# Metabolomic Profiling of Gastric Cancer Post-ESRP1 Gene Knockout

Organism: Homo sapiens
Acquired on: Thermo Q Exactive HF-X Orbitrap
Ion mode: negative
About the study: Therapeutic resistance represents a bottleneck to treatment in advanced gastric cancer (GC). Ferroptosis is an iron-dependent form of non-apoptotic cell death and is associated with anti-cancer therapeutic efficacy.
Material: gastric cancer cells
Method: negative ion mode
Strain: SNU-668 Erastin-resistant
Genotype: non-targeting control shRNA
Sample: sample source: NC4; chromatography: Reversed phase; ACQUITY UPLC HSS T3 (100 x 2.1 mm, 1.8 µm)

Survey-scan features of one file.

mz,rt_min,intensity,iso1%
137.9169,7.30,2.4e6,-
197.7539,7.30,1.3e6,-
168.8568,7.30,1.2e6,-
352.7893,7.30,9.3e5,-
195.8759,7.30,8.0e5,-
182.8337,7.30,5.2e5,-
341.7440,7.30,5.1e5,-
546.6327,7.30,4.5e5,-
457.6612,7.30,4.3e5,-
403.6970,7.30,4.2e5,-
199.8557,7.31,8.5e5,-
279.9199,7.31,3.3e6,-
110.9248,7.31,2.6e6,-
281.9173,7.31,1.8e6,-
126.9213,7.31,7.6e5,-
716.5218,7.31,6.9e5,-
175.9678,7.32,2.7e6,-
203.7986,7.32,2.7e6,-
233.9269,7.32,2.1e6,-
820.5622,7.32,1.8e6,65
319.8172,7.32,1.3e6,-
163.9555,7.32,1.3e6,-
321.8135,7.32,1.0e6,-
222.8295,7.32,8.2e5,-
107.9928,7.32,8.1e5,-
207.0105,7.32,5.8e5,-
270.8921,7.33,2.7e6,-
316.7068,7.33,2.0e6,-
213.9504,7.33,2.0e6,-
199.7533,7.33,1.6e6,-
245.7520,7.33,1.5e6,-
314.7099,7.33,1.4e6,-
184.8676,7.33,8.8e5,-
317.8209,7.33,7.0e5,-
315.8974,7.34,3.6e6,-
330.8901,7.34,3.0e6,-
208.9049,7.34,2.8e6,-
170.8472,7.34,2.2e6,-
178.8331,7.34,1.6e6,-
168.9370,7.34,1.3e6,-
